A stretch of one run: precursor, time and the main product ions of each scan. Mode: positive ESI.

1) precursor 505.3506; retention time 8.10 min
```text
93.068 -> I=16
120.089 -> I=11
167.083 -> I=8
177.107 -> I=15
191.133 -> I=13
195.047 -> I=9
222.124 -> I=18
249.190 -> I=14
309.284 -> I=8
367.174 -> I=9
379.369 -> I=8
385.255 -> I=12
415.343 -> I=6
450.287 -> I=5
455.338 -> I=8
461.223 -> I=8
463.361 -> I=21
464.296 -> I=11
467.403 -> I=13
481.363 -> I=10
482.353 -> I=12
489.216 -> I=8
489.255 -> I=6
491.363 -> I=10
499.371 -> I=3
500.955 -> I=5
502.413 -> I=17
503.273 -> I=6
503.313 -> I=18
503.390 -> I=6
503.460 -> I=7
505.353 -> I=100
```

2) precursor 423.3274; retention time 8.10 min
```text
107.078 -> I=27
162.981 -> I=43
179.174 -> I=27
180.955 -> I=33
180.983 -> I=100
186.140 -> I=30
195.127 -> I=29
203.175 -> I=34
215.144 -> I=28
221.128 -> I=33
230.170 -> I=37
237.013 -> I=41
245.217 -> I=31
253.204 -> I=30
260.177 -> I=26
269.197 -> I=31
279.240 -> I=26
281.216 -> I=24
293.110 -> I=48
318.292 -> I=31
323.270 -> I=24
328.262 -> I=24
353.290 -> I=40
353.315 -> I=31
367.177 -> I=66
378.325 -> I=61
381.383 -> I=29
393.306 -> I=27
403.243 -> I=36
405.314 -> I=26
405.374 -> I=41
406.366 -> I=40
407.324 -> I=32
407.376 -> I=30
421.279 -> I=42
421.360 -> I=75
```

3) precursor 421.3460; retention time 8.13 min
```text
95.087 -> I=15
135.074 -> I=14
138.131 -> I=14
147.114 -> I=12
151.129 -> I=18
157.095 -> I=15
162.984 -> I=18
164.151 -> I=17
169.101 -> I=11
177.149 -> I=15
177.163 -> I=12
179.176 -> I=13
181.000 -> I=12
185.011 -> I=11
185.128 -> I=10
191.130 -> I=14
203.180 -> I=19
217.161 -> I=13
226.163 -> I=11
233.193 -> I=13
255.209 -> I=15
269.228 -> I=30
270.238 -> I=14
283.244 -> I=14
284.208 -> I=15
284.247 -> I=11
296.211 -> I=11
297.134 -> I=12
310.243 -> I=11
325.904 -> I=13
367.193 -> I=19
394.332 -> I=13
395.173 -> I=16
405.408 -> I=12
419.298 -> I=14
421.342 -> I=100
```

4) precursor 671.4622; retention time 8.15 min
```text
107.088 -> I=16
143.103 -> I=8
146.115 -> I=10
171.102 -> I=23
189.113 -> I=23
196.099 -> I=10
227.126 -> I=45
228.140 -> I=11
245.148 -> I=8
275.176 -> I=11
313.269 -> I=9
313.284 -> I=10
349.074 -> I=8
367.283 -> I=8
397.153 -> I=9
397.224 -> I=100
398.237 -> I=18
399.223 -> I=13
407.206 -> I=10
415.124 -> I=11
415.184 -> I=31
415.232 -> I=54
416.239 -> I=23
424.370 -> I=14
483.366 -> I=36
484.413 -> I=10
521.300 -> I=10
606.845 -> I=9
651.448 -> I=10
653.361 -> I=9
653.447 -> I=22
653.490 -> I=17
654.362 -> I=8
654.492 -> I=17
668.493 -> I=10
669.496 -> I=13
```

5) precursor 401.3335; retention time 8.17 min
```text
85.031 -> I=32
87.916 -> I=12
91.066 -> I=44
123.088 -> I=10
135.081 -> I=31
159.118 -> I=14
163.071 -> I=65
173.112 -> I=33
175.106 -> I=25
179.180 -> I=23
183.107 -> I=27
191.170 -> I=29
203.173 -> I=33
217.098 -> I=20
229.169 -> I=17
233.234 -> I=25
246.216 -> I=21
247.229 -> I=20
252.184 -> I=33
299.162 -> I=26
301.233 -> I=24
355.183 -> I=24
357.281 -> I=27
357.313 -> I=22
365.213 -> I=24
366.303 -> I=39
368.980 -> I=31
381.307 -> I=50
381.346 -> I=93
382.320 -> I=26
383.344 -> I=14
399.084 -> I=14
399.261 -> I=22
399.311 -> I=100
399.345 -> I=31
```

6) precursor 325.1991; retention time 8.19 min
```text
109.104 -> I=14
111.075 -> I=10
111.111 -> I=12
151.146 -> I=11
190.993 -> I=9
191.176 -> I=12
256.241 -> I=24
256.268 -> I=13
267.271 -> I=14
269.125 -> I=14
280.194 -> I=12
281.212 -> I=11
282.306 -> I=7
285.237 -> I=8
285.281 -> I=10
292.753 -> I=5
296.270 -> I=3
303.283 -> I=13
323.274 -> I=8
323.311 -> I=7
325.202 -> I=100
```

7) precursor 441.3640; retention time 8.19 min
```text
95.083 -> I=40
97.072 -> I=21
109.066 -> I=21
109.097 -> I=30
111.116 -> I=35
113.096 -> I=19
125.062 -> I=25
127.081 -> I=61
133.097 -> I=24
161.135 -> I=22
163.145 -> I=21
167.104 -> I=24
183.113 -> I=28
183.136 -> I=24
184.108 -> I=20
187.150 -> I=24
203.194 -> I=19
205.182 -> I=27
208.161 -> I=21
213.157 -> I=45
217.194 -> I=36
218.148 -> I=23
219.174 -> I=27
227.137 -> I=27
233.161 -> I=21
233.188 -> I=23
260.102 -> I=24
265.247 -> I=19
287.256 -> I=29
288.103 -> I=20
343.251 -> I=21
383.309 -> I=21
422.325 -> I=25
423.323 -> I=42
439.273 -> I=35
439.342 -> I=100
```

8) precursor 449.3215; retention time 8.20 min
```text
137.125 -> I=13
196.134 -> I=6
201.161 -> I=8
208.133 -> I=3
218.122 -> I=7
231.154 -> I=9
237.107 -> I=6
265.233 -> I=10
271.219 -> I=6
277.192 -> I=8
333.278 -> I=9
357.073 -> I=9
359.246 -> I=13
401.317 -> I=6
406.358 -> I=13
426.206 -> I=4
427.515 -> I=5
430.365 -> I=8
433.030 -> I=3
433.384 -> I=10
434.377 -> I=21
446.358 -> I=12
447.271 -> I=21
447.310 -> I=15
447.361 -> I=18
447.423 -> I=6
449.324 -> I=100
```

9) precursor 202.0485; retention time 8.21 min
```text
86.098 -> I=18
180.005 -> I=8
202.046 -> I=100
```

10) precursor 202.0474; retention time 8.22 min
```text
158.112 -> I=14
160.112 -> I=7
177.964 -> I=12
184.130 -> I=16
202.047 -> I=100
```

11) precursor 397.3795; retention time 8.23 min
```text
93.058 -> I=12
97.077 -> I=12
120.091 -> I=11
121.085 -> I=9
124.104 -> I=8
135.096 -> I=6
151.147 -> I=8
153.045 -> I=7
159.126 -> I=9
161.142 -> I=8
170.126 -> I=8
172.125 -> I=8
173.135 -> I=13
175.149 -> I=15
201.152 -> I=9
202.161 -> I=7
206.159 -> I=9
208.185 -> I=9
213.178 -> I=7
215.187 -> I=11
217.190 -> I=7
221.155 -> I=11
221.219 -> I=8
236.983 -> I=8
241.187 -> I=11
243.193 -> I=11
253.185 -> I=9
255.151 -> I=10
257.222 -> I=8
265.251 -> I=7
287.226 -> I=6
288.280 -> I=7
324.269 -> I=6
378.213 -> I=11
395.342 -> I=16
397.380 -> I=100
```

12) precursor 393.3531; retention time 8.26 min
```text
83.068 -> I=37
83.089 -> I=100
95.079 -> I=24
125.111 -> I=29
133.105 -> I=25
139.147 -> I=30
151.157 -> I=32
157.095 -> I=20
159.094 -> I=25
159.116 -> I=30
163.131 -> I=27
163.152 -> I=28
167.039 -> I=32
169.094 -> I=22
172.115 -> I=24
173.124 -> I=24
189.156 -> I=14
199.122 -> I=38
202.155 -> I=30
217.180 -> I=49
226.174 -> I=26
227.170 -> I=18
230.168 -> I=30
235.244 -> I=28
239.179 -> I=21
241.153 -> I=18
241.192 -> I=30
244.211 -> I=30
253.179 -> I=53
255.204 -> I=26
264.230 -> I=37
273.243 -> I=15
281.224 -> I=14
295.247 -> I=24
296.250 -> I=35
377.324 -> I=25
```

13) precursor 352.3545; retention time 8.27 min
```text
88.117 -> I=49
94.043 -> I=62
113.118 -> I=65
123.120 -> I=50
124.123 -> I=100
131.085 -> I=22
135.116 -> I=86
156.141 -> I=78
184.171 -> I=47
185.175 -> I=70
212.193 -> I=70
222.133 -> I=44
240.227 -> I=58
269.125 -> I=40
275.203 -> I=34
311.325 -> I=51
313.271 -> I=81
350.195 -> I=14
```

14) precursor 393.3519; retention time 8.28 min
```text
81.069 -> I=12
83.083 -> I=21
85.104 -> I=15
90.110 -> I=12
97.082 -> I=14
107.080 -> I=14
119.079 -> I=12
122.107 -> I=11
125.132 -> I=13
129.070 -> I=11
144.082 -> I=12
145.098 -> I=17
153.084 -> I=12
157.095 -> I=19
159.120 -> I=32
161.132 -> I=35
185.128 -> I=22
187.149 -> I=12
197.137 -> I=15
216.173 -> I=14
217.091 -> I=13
221.188 -> I=12
249.198 -> I=11
253.198 -> I=35
309.201 -> I=21
309.247 -> I=14
310.210 -> I=15
319.294 -> I=11
325.284 -> I=16
341.332 -> I=12
354.008 -> I=12
356.337 -> I=12
377.303 -> I=13
377.333 -> I=12
391.302 -> I=32
393.351 -> I=100
```

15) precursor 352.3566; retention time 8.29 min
```text
96.087 -> I=4
97.104 -> I=7
170.148 -> I=6
174.109 -> I=7
198.191 -> I=8
311.304 -> I=2
350.348 -> I=5
352.359 -> I=100
```

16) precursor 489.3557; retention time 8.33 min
```text
125.097 -> I=9
141.125 -> I=3
143.107 -> I=9
159.052 -> I=8
165.136 -> I=11
169.112 -> I=11
209.114 -> I=8
212.109 -> I=9
217.077 -> I=8
233.067 -> I=22
233.113 -> I=96
234.122 -> I=8
235.148 -> I=10
257.044 -> I=6
337.096 -> I=12
353.267 -> I=5
358.163 -> I=5
365.338 -> I=5
411.372 -> I=7
412.364 -> I=3
445.308 -> I=9
446.292 -> I=4
469.353 -> I=8
471.356 -> I=4
472.254 -> I=5
481.397 -> I=3
487.265 -> I=6
487.322 -> I=17
487.349 -> I=16
487.442 -> I=6
489.360 -> I=100
```

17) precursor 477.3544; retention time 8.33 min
```text
107.087 -> I=9
119.088 -> I=8
195.029 -> I=4
221.067 -> I=2
247.142 -> I=9
261.230 -> I=10
279.233 -> I=4
293.054 -> I=7
337.100 -> I=3
355.273 -> I=6
376.232 -> I=5
392.301 -> I=7
406.328 -> I=9
428.826 -> I=2
437.195 -> I=8
437.331 -> I=5
443.312 -> I=8
471.252 -> I=2
475.301 -> I=4
475.372 -> I=17
477.353 -> I=100
```

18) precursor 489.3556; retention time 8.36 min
```text
101.066 -> I=12
110.096 -> I=13
123.112 -> I=12
211.127 -> I=11
213.152 -> I=9
226.157 -> I=14
233.085 -> I=4
233.114 -> I=60
234.108 -> I=8
235.114 -> I=19
235.135 -> I=20
236.124 -> I=6
305.097 -> I=10
361.194 -> I=14
389.300 -> I=9
444.251 -> I=5
453.344 -> I=8
468.355 -> I=10
468.451 -> I=11
473.327 -> I=21
486.416 -> I=9
487.267 -> I=11
487.310 -> I=22
487.356 -> I=12
487.400 -> I=18
489.353 -> I=100
```

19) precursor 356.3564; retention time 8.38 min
```text
107.083 -> I=85
125.134 -> I=44
141.158 -> I=46
142.114 -> I=31
156.125 -> I=44
166.161 -> I=39
195.153 -> I=24
207.126 -> I=45
221.223 -> I=11
240.233 -> I=42
254.249 -> I=57
258.042 -> I=21
261.235 -> I=21
263.238 -> I=47
294.322 -> I=37
303.298 -> I=36
331.304 -> I=25
338.311 -> I=61
338.340 -> I=100
339.222 -> I=19
354.274 -> I=13
354.324 -> I=26
```

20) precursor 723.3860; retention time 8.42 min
```text
124.062 -> I=1
131.089 -> I=2
153.094 -> I=1
167.110 -> I=2
203.140 -> I=2
235.161 -> I=2
236.151 -> I=1
261.212 -> I=2
284.259 -> I=2
294.059 -> I=1
343.123 -> I=2
353.079 -> I=3
381.129 -> I=2
392.129 -> I=2
409.160 -> I=4
411.359 -> I=2
453.107 -> I=1
465.185 -> I=4
481.128 -> I=2
499.137 -> I=6
500.147 -> I=2
521.286 -> I=2
537.196 -> I=2
555.203 -> I=6
556.215 -> I=3
593.225 -> I=2
594.263 -> I=2
611.253 -> I=6
612.175 -> I=2
667.229 -> I=1
667.321 -> I=10
668.327 -> I=6
669.315 -> I=2
721.344 -> I=3
721.411 -> I=11
723.391 -> I=100
```

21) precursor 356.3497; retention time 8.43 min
```text
86.106 -> I=13
111.118 -> I=10
123.113 -> I=9
170.150 -> I=10
178.149 -> I=6
198.185 -> I=12
292.309 -> I=9
296.314 -> I=7
303.285 -> I=9
329.362 -> I=11
339.347 -> I=9
351.998 -> I=6
354.064 -> I=10
354.135 -> I=3
356.344 -> I=100
```

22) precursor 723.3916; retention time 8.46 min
```text
185.042 -> I=2
236.144 -> I=2
251.088 -> I=2
267.106 -> I=2
279.166 -> I=3
367.201 -> I=2
393.218 -> I=2
421.195 -> I=2
422.171 -> I=2
437.232 -> I=2
439.259 -> I=2
465.188 -> I=4
465.217 -> I=2
466.208 -> I=2
481.122 -> I=2
521.245 -> I=6
521.276 -> I=6
522.262 -> I=2
523.266 -> I=2
537.147 -> I=2
537.178 -> I=3
555.192 -> I=3
593.266 -> I=3
594.276 -> I=2
599.446 -> I=2
611.162 -> I=5
611.252 -> I=6
612.258 -> I=2
667.327 -> I=15
668.315 -> I=5
669.229 -> I=2
669.343 -> I=3
720.583 -> I=3
721.388 -> I=3
721.511 -> I=2
723.392 -> I=100
```

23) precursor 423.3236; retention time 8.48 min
```text
95.081 -> I=13
107.087 -> I=10
123.125 -> I=17
133.102 -> I=29
159.120 -> I=10
162.989 -> I=18
175.135 -> I=13
175.149 -> I=14
180.990 -> I=47
188.114 -> I=14
190.124 -> I=14
191.151 -> I=13
193.163 -> I=11
203.183 -> I=13
217.195 -> I=20
219.204 -> I=13
227.175 -> I=15
241.205 -> I=11
270.253 -> I=14
273.263 -> I=11
279.208 -> I=27
311.110 -> I=15
320.170 -> I=10
327.273 -> I=26
337.287 -> I=12
347.266 -> I=19
350.168 -> I=11
354.260 -> I=10
367.105 -> I=15
404.166 -> I=10
405.345 -> I=14
407.308 -> I=14
407.371 -> I=12
408.330 -> I=14
421.321 -> I=26
423.319 -> I=100
```

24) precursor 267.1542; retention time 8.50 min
```text
220.223 -> I=9
249.104 -> I=12
249.151 -> I=8
265.142 -> I=6
267.155 -> I=100
```

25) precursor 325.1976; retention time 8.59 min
```text
102.090 -> I=3
267.113 -> I=9
325.201 -> I=100
```

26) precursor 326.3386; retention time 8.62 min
```text
127.075 -> I=4
145.105 -> I=4
173.176 -> I=5
200.194 -> I=4
213.137 -> I=5
243.241 -> I=5
272.206 -> I=3
273.257 -> I=3
308.284 -> I=3
321.978 -> I=2
324.196 -> I=1
326.341 -> I=100
```

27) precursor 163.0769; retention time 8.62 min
```text
163.070 -> I=100
```

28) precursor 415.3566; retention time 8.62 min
```text
107.074 -> I=44
109.107 -> I=38
119.077 -> I=47
121.092 -> I=26
161.135 -> I=44
175.057 -> I=31
226.156 -> I=37
229.092 -> I=29
229.157 -> I=35
235.219 -> I=36
245.154 -> I=36
257.200 -> I=34
259.240 -> I=41
285.254 -> I=31
359.373 -> I=31
371.327 -> I=40
377.390 -> I=35
381.118 -> I=34
395.318 -> I=19
395.364 -> I=96
396.295 -> I=11
396.376 -> I=31
397.122 -> I=8
397.356 -> I=100
397.432 -> I=41
399.339 -> I=40
413.262 -> I=19
413.379 -> I=61
413.809 -> I=18
```

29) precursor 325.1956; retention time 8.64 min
```text
88.881 -> I=6
186.181 -> I=10
202.166 -> I=6
217.202 -> I=9
241.220 -> I=5
256.272 -> I=9
267.140 -> I=9
270.137 -> I=7
283.272 -> I=4
284.906 -> I=7
325.198 -> I=100
```

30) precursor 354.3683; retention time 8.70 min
```text
95.086 -> I=18
124.079 -> I=15
164.154 -> I=11
182.123 -> I=14
193.125 -> I=9
210.246 -> I=11
233.090 -> I=15
277.175 -> I=9
284.302 -> I=44
333.310 -> I=17
335.260 -> I=10
352.237 -> I=14
352.355 -> I=15
354.368 -> I=100
```

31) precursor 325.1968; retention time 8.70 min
```text
119.093 -> I=4
132.092 -> I=12
291.264 -> I=21
323.293 -> I=14
325.193 -> I=100
```

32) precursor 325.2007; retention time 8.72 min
```text
239.235 -> I=4
244.265 -> I=5
249.105 -> I=7
283.160 -> I=8
323.185 -> I=8
325.199 -> I=100
```

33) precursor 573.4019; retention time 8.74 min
```text
115.075 -> I=6
125.087 -> I=5
142.100 -> I=9
155.100 -> I=5
173.115 -> I=5
195.104 -> I=7
195.176 -> I=7
203.078 -> I=5
209.102 -> I=5
229.200 -> I=8
250.131 -> I=5
261.172 -> I=7
273.146 -> I=5
291.190 -> I=5
296.244 -> I=5
297.208 -> I=7
300.279 -> I=6
315.228 -> I=7
317.112 -> I=9
317.169 -> I=100
318.113 -> I=6
318.181 -> I=26
319.150 -> I=7
319.178 -> I=18
333.249 -> I=6
336.993 -> I=5
365.107 -> I=4
365.146 -> I=16
366.123 -> I=6
413.293 -> I=6
443.779 -> I=6
554.403 -> I=7
570.427 -> I=7
570.472 -> I=10
571.420 -> I=6
571.468 -> I=6
```

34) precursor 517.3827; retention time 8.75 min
```text
101.050 -> I=8
106.038 -> I=5
124.047 -> I=9
127.074 -> I=8
135.119 -> I=6
143.082 -> I=8
149.037 -> I=5
189.090 -> I=6
189.114 -> I=8
195.122 -> I=6
195.139 -> I=13
196.123 -> I=8
199.129 -> I=6
209.132 -> I=5
218.202 -> I=6
233.077 -> I=16
233.111 -> I=73
234.108 -> I=12
235.105 -> I=13
235.134 -> I=7
236.091 -> I=5
236.138 -> I=9
236.253 -> I=6
241.151 -> I=6
274.256 -> I=5
277.187 -> I=8
277.210 -> I=6
357.258 -> I=8
399.313 -> I=4
404.385 -> I=5
459.393 -> I=5
479.363 -> I=5
500.295 -> I=4
514.502 -> I=5
515.365 -> I=9
517.388 -> I=100
```

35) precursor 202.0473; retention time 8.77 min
```text
87.032 -> I=8
114.040 -> I=5
174.075 -> I=4
183.131 -> I=3
187.106 -> I=4
202.049 -> I=100
```

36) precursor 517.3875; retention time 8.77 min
```text
125.090 -> I=7
149.060 -> I=8
169.038 -> I=6
179.124 -> I=7
184.146 -> I=7
206.049 -> I=7
212.125 -> I=4
225.181 -> I=11
233.112 -> I=51
234.094 -> I=6
251.122 -> I=9
255.228 -> I=6
259.160 -> I=7
263.122 -> I=8
294.091 -> I=6
294.996 -> I=6
305.215 -> I=7
408.353 -> I=5
425.365 -> I=3
493.318 -> I=4
497.508 -> I=4
515.372 -> I=6
517.383 -> I=100
```

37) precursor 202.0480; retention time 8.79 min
```text
188.089 -> I=7
202.047 -> I=100
```

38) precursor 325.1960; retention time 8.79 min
```text
79.941 -> I=5
233.163 -> I=18
269.116 -> I=11
269.149 -> I=19
279.113 -> I=5
296.333 -> I=9
299.141 -> I=8
305.180 -> I=9
323.162 -> I=12
325.194 -> I=100
```

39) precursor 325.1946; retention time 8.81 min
```text
259.135 -> I=100
267.138 -> I=67
269.133 -> I=64
279.145 -> I=56
323.247 -> I=65
```

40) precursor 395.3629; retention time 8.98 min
```text
105.072 -> I=8
111.117 -> I=7
123.112 -> I=6
127.042 -> I=6
131.077 -> I=7
133.096 -> I=6
139.156 -> I=5
145.098 -> I=7
149.130 -> I=9
157.107 -> I=6
159.113 -> I=6
173.097 -> I=6
173.123 -> I=11
177.154 -> I=7
185.122 -> I=12
187.100 -> I=6
187.154 -> I=7
195.099 -> I=5
195.117 -> I=5
201.000 -> I=5
207.204 -> I=7
215.168 -> I=8
237.194 -> I=6
253.194 -> I=7
255.169 -> I=7
255.199 -> I=7
262.258 -> I=6
268.186 -> I=6
283.236 -> I=8
295.236 -> I=7
320.343 -> I=5
325.262 -> I=7
377.330 -> I=8
393.317 -> I=16
393.370 -> I=6
395.368 -> I=100
```

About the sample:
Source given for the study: environmental samples
Mass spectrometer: maXis
Sample: treatment: cadaver decomposition; setting: temperate forest facility; material: soil swab near human cadaver; method: reverse phase C18, positive ESI, maXis II
Dataset: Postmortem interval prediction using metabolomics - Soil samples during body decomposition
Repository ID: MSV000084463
